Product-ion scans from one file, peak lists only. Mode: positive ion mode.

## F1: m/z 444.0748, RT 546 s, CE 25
# ++++ > 70 %
255.1004
# +++ 30–70 %
237.0898
# ++ 10–30 %
273.1111 299.0905
# + ≤ 10 %
238.0737 256.0845 256.1036 281.0801 317.1011 402.8960

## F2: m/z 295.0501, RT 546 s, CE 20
# ++++ > 70 %
105.0330
# +++ 30–70 %
180.0640 252.0157
# ++ 10–30 %
270.0262
# + ≤ 10 %
106.0364 114.0656 121.0277 132.0468 231.1108 234.0051

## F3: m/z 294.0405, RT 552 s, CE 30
# ++++ > 70 %
162.0415 226.0391
# +++ 30–70 %
208.0286 252.0184
# ++ 10–30 %
244.0497 270.0282
# + ≤ 10 %
121.0285 179.0020 184.0520 190.0180

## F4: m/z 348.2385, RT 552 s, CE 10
# ++++ > 70 %
348.2383
# + ≤ 10 %
114.0661 227.0120 245.0223 288.0046 305.0114 306.0150 306.9724 307.0074 324.9805

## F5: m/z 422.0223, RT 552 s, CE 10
# ++++ > 70 %
422.0220
# +++ 30–70 %
252.0182 342.0653
# ++ 10–30 %
270.0289 360.0764
# + ≤ 10 %
121.0285 234.0080 246.1128 381.2274 398.9991

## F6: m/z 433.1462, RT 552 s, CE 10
# ++++ > 70 %
61.0399
# +++ 30–70 %
179.0708
# ++ 10–30 %
197.0812 211.0041 228.0305 237.0721 257.1141 433.1449
# + ≤ 10 %
178.2143 337.0924

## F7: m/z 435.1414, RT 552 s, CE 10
# ++++ > 70 %
264.0690 435.1398
# ++ 10–30 %
154.0688 175.0212 242.1111 247.0424 282.0803 317.1962
# + ≤ 10 %
224.0996 270.0916

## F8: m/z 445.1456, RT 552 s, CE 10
# ++++ > 70 %
209.0809
# ++ 10–30 %
177.0546 445.1446
# + ≤ 10 %
61.0396 250.1803 269.1018 269.1141 353.0870 367.1028 385.1148

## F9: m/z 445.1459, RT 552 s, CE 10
# ++++ > 70 %
209.0810
# ++ 10–30 %
177.0547
# + ≤ 10 %
178.2152 269.0658 269.1007 269.1144 269.1368 367.1032 385.1136 445.1407

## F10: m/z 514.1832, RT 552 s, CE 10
# ++++ > 70 %
514.1818
# + ≤ 10 %
112.9879 123.0028 143.1432 150.0221 320.3370 392.0742 424.0120 453.0272 489.4148

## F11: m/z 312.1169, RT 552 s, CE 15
# ++++ > 70 %
312.1171
# + ≤ 10 %
225.0718 232.0968 269.0747 271.0242 288.9885 289.0342 307.0447

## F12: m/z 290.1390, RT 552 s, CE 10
# ++++ > 70 %
290.1389
# + ≤ 10 %
168.1021

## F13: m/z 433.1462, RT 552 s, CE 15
# ++++ > 70 %
61.0399
# +++ 30–70 %
179.0706
# + ≤ 10 %
137.0600 197.0811 211.0038 237.0716 257.1144 336.0298 337.0927 415.0778

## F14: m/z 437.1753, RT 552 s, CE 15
# ++++ > 70 %
437.1749
# + ≤ 10 %
121.0285 249.0426 261.0743 266.9623 314.0484 316.1533 357.0089 358.0385 375.0196

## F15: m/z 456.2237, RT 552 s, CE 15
# ++++ > 70 %
58.0654
# ++ 10–30 %
59.0687
# + ≤ 10 %
248.9601 270.0654 281.1944 282.1974 287.9854 288.0753 378.0314 440.2183

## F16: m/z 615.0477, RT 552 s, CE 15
# ++++ > 70 %
427.0316
# +++ 30–70 %
359.0573 439.0145
# ++ 10–30 %
311.0215
# + ≤ 10 %
78.0277 122.0156 207.8681 323.0202 418.9729 469.1628

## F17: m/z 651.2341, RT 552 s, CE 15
# ++++ > 70 %
530.2143
# ++ 10–30 %
232.9856 330.1491
# + ≤ 10 %
79.0951 167.2157 193.0550 209.1283 246.0088 433.4324 455.9011

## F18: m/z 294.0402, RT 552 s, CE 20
# ++++ > 70 %
162.0414 252.0184
# +++ 30–70 %
226.0390 270.0286
# ++ 10–30 %
208.0285 234.0074 270.9917
# + ≤ 10 %
121.0285 178.2288 294.0425

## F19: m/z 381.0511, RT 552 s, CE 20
# ++++ > 70 %
223.0284 265.0389
# +++ 30–70 %
241.0388 293.0337 321.0288
# ++ 10–30 %
205.0846 251.0236 283.0490 339.0399
# + ≤ 10 %
317.1902

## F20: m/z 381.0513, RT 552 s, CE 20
# ++++ > 70 %
223.0284 265.0388
# +++ 30–70 %
205.0842 205.1339 241.0389 293.0340 321.0290
# ++ 10–30 %
283.0497 317.1907
# + ≤ 10 %
296.0203

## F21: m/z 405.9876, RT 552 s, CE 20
# ++++ > 70 %
326.0308
# +++ 30–70 %
344.0407
# ++ 10–30 %
283.0235
# + ≤ 10 %
177.0908 230.1174 265.9990 284.0084 301.0359 318.9879 405.9873

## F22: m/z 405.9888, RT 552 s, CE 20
# ++++ > 70 %
326.0310
# +++ 30–70 %
344.0412
# ++ 10–30 %
230.1178 283.0251 318.9875 320.0781 405.9872
# + ≤ 10 %
230.0802 284.0099 302.0686

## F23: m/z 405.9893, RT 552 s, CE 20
# ++++ > 70 %
326.0314
# ++ 10–30 %
283.0250 344.0424 405.9884
# + ≤ 10 %
176.9921 266.0001 284.0104 301.0357 318.9887 320.0790

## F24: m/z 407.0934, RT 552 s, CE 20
# ++++ > 70 %
231.0634 407.0957
# +++ 30–70 %
231.1133
# + ≤ 10 %
121.0652 231.0277 285.0066 317.0654 323.1982 327.0289 371.2184

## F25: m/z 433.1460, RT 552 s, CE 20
# ++++ > 70 %
61.0399
# ++ 10–30 %
137.0599 179.0704 211.0033 245.0703 263.0804 415.0773
# + ≤ 10 %
262.9279 311.0558 336.0298

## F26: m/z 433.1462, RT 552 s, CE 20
# ++++ > 70 %
61.0399
# ++ 10–30 %
137.0601 179.0707
# + ≤ 10 %
197.0816 211.0037 245.0693 263.0805 275.0046 311.0561 354.0414

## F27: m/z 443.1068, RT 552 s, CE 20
# ++++ > 70 %
311.0512
# ++ 10–30 %
320.0565 443.1068
# + ≤ 10 %
277.0480 289.0562 302.0459 310.0535 312.0526 321.0568 384.0858

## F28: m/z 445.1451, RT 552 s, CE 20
# ++++ > 70 %
209.0814
# ++ 10–30 %
61.0399
# + ≤ 10 %
149.0599 177.0548 178.2254 191.0705 232.9858 234.9813 269.1365 439.8449

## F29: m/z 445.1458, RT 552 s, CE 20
# ++++ > 70 %
209.0809
# ++ 10–30 %
61.0398 177.0549
# + ≤ 10 %
191.0704 232.9855 234.9817 250.1806 269.1360 332.1357 359.0283

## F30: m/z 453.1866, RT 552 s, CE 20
# ++++ > 70 %
277.1548
# + ≤ 10 %
141.0184 159.0289 249.1604 253.2346 277.0684 277.1047 293.0234 408.9950 453.1930

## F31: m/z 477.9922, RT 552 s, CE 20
# ++++ > 70 %
454.9756
# +++ 30–70 %
302.0516 308.0439 375.0188 436.9644 472.9859
# ++ 10–30 %
266.9612 290.0340 357.0074
# + ≤ 10 %
393.0292

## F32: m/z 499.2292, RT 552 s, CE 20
# ++++ > 70 %
499.2287
# +++ 30–70 %
379.1865
# + ≤ 10 %
114.0660 278.1014 285.1301 329.1196 351.0381 379.0362 463.2066 481.2211

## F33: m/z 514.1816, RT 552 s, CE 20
# ++++ > 70 %
514.1824
# + ≤ 10 %
53.0761 243.8967 269.1461 305.1568 327.0866 336.2992 345.0960 393.0389 398.1292

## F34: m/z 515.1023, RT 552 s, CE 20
# ++++ > 70 %
345.0970
# +++ 30–70 %
305.1573 327.0868
# ++ 10–30 %
213.1236 301.1071
# + ≤ 10 %
127.0391 213.1602 283.0970 363.1080 515.0987

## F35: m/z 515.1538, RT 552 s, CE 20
# ++++ > 70 %
305.1577
# +++ 30–70 %
345.0977
# ++ 10–30 %
327.0877
# + ≤ 10 %
101.1062 165.1879 213.1236 301.1080 334.0126 334.2625 353.7476

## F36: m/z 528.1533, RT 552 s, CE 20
# ++++ > 70 %
168.1020
# + ≤ 10 %
178.2265 213.1233 226.1556 296.0244 340.0139 340.0946 352.1212 407.1107 528.1506

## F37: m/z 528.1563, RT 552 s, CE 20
# ++++ > 70 %
168.1020
# + ≤ 10 %
136.0761 226.1552 296.0254 340.0154 340.0926 343.0496 352.1229 407.1127 528.1511

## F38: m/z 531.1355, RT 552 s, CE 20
# ++++ > 70 %
163.0393
# + ≤ 10 %
72.0228 232.9856 339.0729 343.1055 354.1814 355.1220 355.1857 361.1201 408.3966

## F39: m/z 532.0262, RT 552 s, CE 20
# ++++ > 70 %
344.9951
# +++ 30–70 %
363.0059 435.0429
# ++ 10–30 %
453.0536
# + ≤ 10 %
83.9253 279.7057 300.6718 326.9850 391.8195 400.0679

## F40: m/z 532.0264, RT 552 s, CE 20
# ++++ > 70 %
344.9959
# +++ 30–70 %
363.0064 435.0423
# ++ 10–30 %
453.0539
# + ≤ 10 %
170.8400 178.2255 238.8711 300.0719 326.9865 490.0078

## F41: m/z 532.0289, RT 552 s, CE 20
# ++++ > 70 %
344.9954
# +++ 30–70 %
363.0061 435.0416
# ++ 10–30 %
178.2249 326.9851 453.0530
# + ≤ 10 %
381.9417 389.0240 411.0081 488.0881

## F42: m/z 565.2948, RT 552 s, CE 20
# ++++ > 70 %
236.1649
# + ≤ 10 %
232.9856 277.0970 330.1360 335.0273 389.0198 394.0459 395.0486 407.0308 413.0609

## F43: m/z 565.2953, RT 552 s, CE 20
# ++++ > 70 %
236.1651
# + ≤ 10 %
178.2265 232.9859 277.0970 330.1377 395.0503 407.0304 468.0792 503.2093 565.2978

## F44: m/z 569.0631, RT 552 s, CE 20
# ++++ > 70 %
393.0318 411.0421
# ++ 10–30 %
265.0382 313.0706 321.0291 323.1971 381.0503 403.0005 421.0122 445.0576

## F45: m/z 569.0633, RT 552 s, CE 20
# ++++ > 70 %
393.0316 411.0422
# ++ 10–30 %
313.0700 323.1972 381.0501 403.0015 421.0118 456.0278 471.1445 489.1550

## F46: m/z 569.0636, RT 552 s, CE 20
# ++++ > 70 %
393.0323 411.0427
# ++ 10–30 %
223.0283 265.0390 313.0697 321.0297 323.1970 381.0504 403.0009 421.0124

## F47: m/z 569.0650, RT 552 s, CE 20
# ++++ > 70 %
393.0323 411.0429
# ++ 10–30 %
265.0394 321.0294 323.1973 381.0504 403.0017 421.0098
# + ≤ 10 %
223.0289 313.0724

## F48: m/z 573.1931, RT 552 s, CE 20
# ++++ > 70 %
309.0819
# + ≤ 10 %
263.0678 307.0865 310.0535 310.0851 319.0584 327.0452 345.0556 349.1238 553.1876

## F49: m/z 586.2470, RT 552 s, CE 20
# ++++ > 70 %
410.1359
# ++ 10–30 %
173.0784 232.9857 287.0990 372.1877 400.1830 402.1257 455.1516 473.1635 586.2478

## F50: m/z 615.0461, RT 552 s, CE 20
# ++++ > 70 %
359.0575
# +++ 30–70 %
311.0216 427.0318
# ++ 10–30 %
323.0215 339.0161 367.0117 439.0146
# + ≤ 10 %
232.9854 269.0107 409.0234

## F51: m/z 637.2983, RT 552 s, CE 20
# ++++ > 70 %
258.1855 637.2975
# ++ 10–30 %
434.2179
# + ≤ 10 %
125.1283 204.0869 204.8382 232.9868 526.3090 581.4883 595.0433

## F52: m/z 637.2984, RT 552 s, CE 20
# ++++ > 70 %
258.1859 637.2981
# ++ 10–30 %
204.0871 434.2185
# + ≤ 10 %
186.0760 265.1230 353.0359 413.2989 450.0221 475.0826

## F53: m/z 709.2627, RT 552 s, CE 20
# ++++ > 70 %
261.1307
# + ≤ 10 %
130.9401 232.9855 234.1066 287.2386 383.7801 394.9074 432.1885 618.9291

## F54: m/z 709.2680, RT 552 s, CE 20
# ++++ > 70 %
261.1308
# ++ 10–30 %
178.2251
# + ≤ 10 %
232.9859 305.1570 322.7009 333.0017 421.0043 561.7939 625.9186 698.3228

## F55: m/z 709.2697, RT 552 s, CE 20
# ++++ > 70 %
261.1313
# + ≤ 10 %
86.9690 126.9334 141.9481 232.9857 256.1581 280.1703 331.2674 367.9900 636.0192

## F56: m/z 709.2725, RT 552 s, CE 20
# ++++ > 70 %
261.1313
# + ≤ 10 %
128.1211 252.8374 288.2964 305.1576 531.2692 567.4272 591.7598 609.5234 611.5710

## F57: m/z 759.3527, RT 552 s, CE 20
# ++++ > 70 %
236.1651
# + ≤ 10 %
218.1542 241.2346 290.8564 404.1961 427.9510 441.7515 524.3800 610.8201 622.5586

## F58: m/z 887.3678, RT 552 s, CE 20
# ++++ > 70 %
596.2719
# +++ 30–70 %
258.1859
# ++ 10–30 %
232.9862
# + ≤ 10 %
99.0404 136.0617 195.9034 308.2063 456.2232 457.2262 471.1706

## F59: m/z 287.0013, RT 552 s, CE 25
# ++++ > 70 %
199.0280 262.9899
# +++ 30–70 %
217.0385
# ++ 10–30 %
135.0080 171.9758 181.0174 213.9865 225.0198 281.0005
# + ≤ 10 %
116.9974

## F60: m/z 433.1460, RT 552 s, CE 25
# ++++ > 70 %
61.0399
# ++ 10–30 %
137.0600 179.0705
# + ≤ 10 %
211.0038 221.0811 245.0697 263.0803 275.0045 311.0554

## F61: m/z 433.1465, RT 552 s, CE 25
# ++++ > 70 %
61.0399
# +++ 30–70 %
137.0601
# ++ 10–30 %
179.0708
# + ≤ 10 %
71.0856 98.9843 149.0235 258.0021 263.0806 275.0043 409.9562

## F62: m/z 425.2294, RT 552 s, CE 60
# ++++ > 70 %
100.0759
# + ≤ 10 %
58.0651 70.0651 84.0807 169.1335 178.0863 181.0171 183.0332 199.0275 203.0705

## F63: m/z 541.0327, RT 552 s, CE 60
# ++++ > 70 %
84.9599 98.9755 116.9861 181.0174 194.9966 199.0279 213.0072
# +++ 30–70 %
179.0015 197.0123 262.9896

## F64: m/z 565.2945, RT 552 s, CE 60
# ++++ > 70 %
58.0653
# ++ 10–30 %
236.0229 237.0269
# + ≤ 10 %
144.9808 162.0543 162.9914 218.0123 219.0158 290.7142 379.8799

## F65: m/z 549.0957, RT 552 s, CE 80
# ++++ > 70 %
208.0281
# ++ 10–30 %
56.9647 130.0649 142.0175 160.0279 190.0172 203.0590 226.0384
# + ≤ 10 %
191.9975 459.1963

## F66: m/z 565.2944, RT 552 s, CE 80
# ++++ > 70 %
58.0653
# ++ 10–30 %
236.0225
# + ≤ 10 %
56.9647 107.0490 178.2257 218.0124 219.0162 237.0264 254.0340 452.0997

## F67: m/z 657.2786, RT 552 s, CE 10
# ++++ > 70 %
657.2788
# + ≤ 10 %
64.0072 232.9853 246.2049 292.1035 366.1393 432.7191 469.9640 566.2733 624.3243

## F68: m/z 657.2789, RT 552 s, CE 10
# ++++ > 70 %
657.2786
# ++ 10–30 %
469.0045 469.9622
# + ≤ 10 %
232.9847 280.9903 366.1382 410.8099 445.9551 452.9358 511.1683

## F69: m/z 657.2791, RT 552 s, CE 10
# ++++ > 70 %
657.2788
# ++ 10–30 %
469.9625
# + ≤ 10 %
163.0626 219.1422 232.9856 403.3736 469.0063 470.9474 496.5282 598.8363

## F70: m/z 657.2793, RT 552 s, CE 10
# ++++ > 70 %
657.2791
# + ≤ 10 %
204.0862 274.0923 292.1042 297.7154 345.2275 366.1406 422.0151 433.8296 469.9637

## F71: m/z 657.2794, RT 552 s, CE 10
# ++++ > 70 %
657.2793
# + ≤ 10 %
204.0865 261.9063 292.1025 366.1396 380.2683 396.7591 417.7402 469.9645 532.1989

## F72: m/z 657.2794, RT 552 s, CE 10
# ++++ > 70 %
657.2794
# ++ 10–30 %
469.0069 469.9642
# + ≤ 10 %
204.0862 209.8921 232.9858 352.3143 470.9492 522.5115 628.5904

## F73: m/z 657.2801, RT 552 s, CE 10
# ++++ > 70 %
657.2788
# ++ 10–30 %
469.9641
# + ≤ 10 %
98.9791 204.0862 211.0802 232.9859 366.2918 374.8712 469.0072 524.0721

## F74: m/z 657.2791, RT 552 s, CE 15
# ++++ > 70 %
657.2783
# ++ 10–30 %
440.2143
# + ≤ 10 %
204.0866 232.9852 274.0919 311.1713 366.1397 470.0223 470.9466 504.9241

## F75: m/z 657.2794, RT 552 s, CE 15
# ++++ > 70 %
657.2789
# ++ 10–30 %
178.2261 440.2141 470.9482
# + ≤ 10 %
129.1020 204.0864 232.9855 274.0926 366.1397 469.9643

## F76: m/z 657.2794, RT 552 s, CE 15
# ++++ > 70 %
657.2786
# ++ 10–30 %
204.0865 232.9857 366.1390 440.2143 452.9389 469.9620 470.9488 504.9230
# + ≤ 10 %
470.0187

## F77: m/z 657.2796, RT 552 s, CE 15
# ++++ > 70 %
657.2791
# ++ 10–30 %
440.2135
# + ≤ 10 %
129.1021 178.2168 204.0867 232.9858 274.0921 292.1025 311.1713 366.1394

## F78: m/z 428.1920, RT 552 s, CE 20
# ++++ > 70 %
252.1596 428.1917
# ++ 10–30 %
252.1296 387.0171
# + ≤ 10 %
251.1254 307.0291 344.9949 386.0936 386.9829 405.0292

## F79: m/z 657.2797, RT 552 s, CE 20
# ++++ > 70 %
440.2140
# +++ 30–70 %
129.1024 470.9486 657.2784
# ++ 10–30 %
232.9856 311.1716 372.9801 422.2053 452.9367 470.0183

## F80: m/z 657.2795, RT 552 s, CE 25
# ++++ > 70 %
129.1024 440.2139
# +++ 30–70 %
422.2036
# ++ 10–30 %
204.0864 274.0923 311.1715 412.2192 435.1361 441.2165 657.2762

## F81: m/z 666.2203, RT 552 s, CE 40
# ++++ > 70 %
58.0654
# ++ 10–30 %
232.9863
# + ≤ 10 %
70.0652 153.0290 164.8916 333.6889 409.2757 498.4957 500.5225 551.0099

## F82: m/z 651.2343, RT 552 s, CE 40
# ++++ > 70 %
354.1816
# ++ 10–30 %
146.0603 148.1124 309.1607
# + ≤ 10 %
192.1018 225.1021 232.9853 297.7344 322.0919 606.5908

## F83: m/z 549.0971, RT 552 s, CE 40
# ++++ > 70 %
275.0708
# +++ 30–70 %
257.0602
# ++ 10–30 %
208.0285 276.0308 293.0811
# + ≤ 10 %
203.0593 235.0041 248.0362 277.0504 305.0713

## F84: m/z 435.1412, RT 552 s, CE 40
# ++++ > 70 %
175.0213 259.1886
# +++ 30–70 %
258.1856
# ++ 10–30 %
161.0596 199.0277
# + ≤ 10 %
70.0651 181.0171 195.0399 265.0381 345.9791

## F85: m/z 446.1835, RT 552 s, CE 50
# ++++ > 70 %
196.0786
# ++ 10–30 %
149.0831 211.0923
# + ≤ 10 %
91.0537 131.0485 132.0565 197.0821 234.0206 243.0976 261.1078

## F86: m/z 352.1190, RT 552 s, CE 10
# ++++ > 70 %
352.1190
# + ≤ 10 %
58.0650

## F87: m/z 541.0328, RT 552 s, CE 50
# ++++ > 70 %
194.9966 213.0072
# +++ 30–70 %
84.9598 98.9755 116.9861 190.9866 199.0279 237.0072 244.9792 262.9900

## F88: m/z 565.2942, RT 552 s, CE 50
# ++++ > 70 %
58.0653
# ++ 10–30 %
236.0234 237.0265
# + ≤ 10 %
140.0424 199.0282 218.0127 219.0152 236.1644 247.8497 330.1364

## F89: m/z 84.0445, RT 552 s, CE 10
# ++++ > 70 %
84.0446
# + ≤ 10 %
56.0496

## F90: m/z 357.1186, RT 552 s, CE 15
# ++++ > 70 %
181.0861
# ++ 10–30 %
357.1178
# + ≤ 10 %
266.9614

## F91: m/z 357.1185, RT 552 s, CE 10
# ++++ > 70 %
181.0861 357.1179
# + ≤ 10 %
266.9611

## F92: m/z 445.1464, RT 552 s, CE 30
# ++++ > 70 %
209.0808
# +++ 30–70 %
61.0398 149.0599 191.0702 269.1362
# ++ 10–30 %
177.0548
# + ≤ 10 %
232.9855 234.9815 269.0656 269.1866

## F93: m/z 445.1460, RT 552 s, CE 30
# ++++ > 70 %
209.0810
# +++ 30–70 %
61.0398 149.0599 177.0548 269.1367
# ++ 10–30 %
191.0706
# + ≤ 10 %
147.0440 232.9854 269.0654 269.1019

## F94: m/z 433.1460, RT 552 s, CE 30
# ++++ > 70 %
61.0399
# +++ 30–70 %
137.0600
# ++ 10–30 %
179.0706
# + ≤ 10 %
245.0698 258.0020 262.9902 263.0801 275.0040 275.0204 311.0557

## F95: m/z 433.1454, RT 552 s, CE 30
# ++++ > 70 %
61.0398
# +++ 30–70 %
137.0597
# ++ 10–30 %
179.0701 263.0801
# + ≤ 10 %
131.0465 211.0033 237.0062 245.0700 257.1279 322.0553

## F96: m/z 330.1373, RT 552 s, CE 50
# ++++ > 70 %
58.0653
# + ≤ 10 %
85.0286

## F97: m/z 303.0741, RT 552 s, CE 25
# ++++ > 70 %
259.0752
# +++ 30–70 %
116.0016 130.0495 159.0914 206.0487 218.0488 272.0649 281.0700 294.0598
# ++ 10–30 %
260.0592

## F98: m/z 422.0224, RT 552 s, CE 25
# ++++ > 70 %
121.0287 252.0183
# +++ 30–70 %
270.0288
# ++ 10–30 %
234.0076 246.1127
# + ≤ 10 %
193.1226 208.0283 226.0390 233.0698 246.0751

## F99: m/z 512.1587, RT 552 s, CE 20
# ++++ > 70 %
512.1586
# +++ 30–70 %
182.1177
# + ≤ 10 %
179.0163 186.0763 200.1280 213.1236 336.1264 370.1404

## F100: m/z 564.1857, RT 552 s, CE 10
# ++++ > 70 %
564.1857
# + ≤ 10 %
388.1532

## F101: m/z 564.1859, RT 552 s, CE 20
# ++++ > 70 %
564.1859
# +++ 30–70 %
388.1538
# + ≤ 10 %
176.0821

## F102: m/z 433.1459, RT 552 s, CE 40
# ++++ > 70 %
61.0399
# +++ 30–70 %
137.0599
# + ≤ 10 %
141.0182 179.0705 191.0593 245.0697 257.1288 263.0803 269.0334 275.0208

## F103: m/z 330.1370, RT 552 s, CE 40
# ++++ > 70 %
58.0653
# + ≤ 10 %
85.0286 168.1021 169.1056

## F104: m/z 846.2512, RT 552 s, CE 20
# ++++ > 70 %
274.0386
# ++ 10–30 %
377.0657 480.1205 538.1501
# + ≤ 10 %
275.0423 436.1307 481.1236 539.1541 582.1405 583.1460

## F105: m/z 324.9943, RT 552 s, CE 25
# ++++ > 70 %
222.0213
# +++ 30–70 %
196.9897 204.0108 220.0057
# + ≤ 10 %
93.0367 149.0597 164.0708 180.9949 215.0003 283.9677

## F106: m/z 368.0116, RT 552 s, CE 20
# ++++ > 70 %
344.9955
# +++ 30–70 %
363.0061
# ++ 10–30 %
206.0113 265.0387 283.0493 301.1075 326.9849
# + ≤ 10 %
192.1020 283.0968 345.0974

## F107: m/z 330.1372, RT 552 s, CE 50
# ++++ > 70 %
58.0651
# + ≤ 10 %
59.0683 85.0284

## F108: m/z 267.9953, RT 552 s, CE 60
# ++++ > 70 %
184.0044
# +++ 30–70 %
201.0436 202.0150
# ++ 10–30 %
56.9649 85.0286 86.0320 165.9939 183.0330 199.0279
# + ≤ 10 %
207.0204

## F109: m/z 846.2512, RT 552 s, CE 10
# ++++ > 70 %
582.1398
# ++ 10–30 %
538.1499 583.1445
# + ≤ 10 %
274.0388 480.1203 539.1526 581.1492

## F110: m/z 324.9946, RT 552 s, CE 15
# ++++ > 70 %
283.9678
# +++ 30–70 %
204.0109 220.0059 222.0215
# ++ 10–30 %
301.9784
# + ≤ 10 %
149.0598 196.9899 238.0164 242.9412 245.0374

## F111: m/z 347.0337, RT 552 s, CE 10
# ++++ > 70 %
287.0010 305.0116
# +++ 30–70 %
305.9716 347.0337
# ++ 10–30 %
226.0144 323.0221 323.9823
# + ≤ 10 %
319.0604

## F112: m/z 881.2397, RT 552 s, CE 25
# ++++ > 70 %
259.0737 321.0742
# +++ 30–70 %
277.0844 344.1266
# ++ 10–30 %
303.0636 309.0807 363.0849 441.0957 479.1953 567.1750

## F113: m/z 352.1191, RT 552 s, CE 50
# ++++ > 70 %
58.0652
# + ≤ 10 %
206.0291 207.0132

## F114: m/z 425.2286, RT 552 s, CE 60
# ++++ > 70 %
100.0759
# + ≤ 10 %
58.0651 70.0651 72.0444 84.0807 150.0550 169.1336 178.0863 181.0171 199.0277

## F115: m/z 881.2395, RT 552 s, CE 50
# ++++ > 70 %
259.0740
# ++ 10–30 %
97.9898 116.0004 134.0109 188.0368 192.0317 206.0474 218.0474 260.0580 277.0846

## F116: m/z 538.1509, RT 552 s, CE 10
# ++++ > 70 %
274.0392
# +++ 30–70 %
480.1213 538.1509
# ++ 10–30 %
377.0664
# + ≤ 10 %
275.0422 378.0695 395.0773 479.1126 481.1243 495.1687

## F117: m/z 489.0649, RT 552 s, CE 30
# ++++ > 70 %
275.0707
# +++ 30–70 %
257.0601
# ++ 10–30 %
293.0814
# + ≤ 10 %
190.0176 208.0284 277.0498 301.0501 319.0611 401.0485 447.0542

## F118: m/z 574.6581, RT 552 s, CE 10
# ++++ > 70 %
443.1055
# +++ 30–70 %
574.6583
# ++ 10–30 %
265.1173 392.0942 421.1089
# + ≤ 10 %
309.0814 310.0849 442.1077 554.1903 567.1760

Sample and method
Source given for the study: Homo sapiens
Dataset: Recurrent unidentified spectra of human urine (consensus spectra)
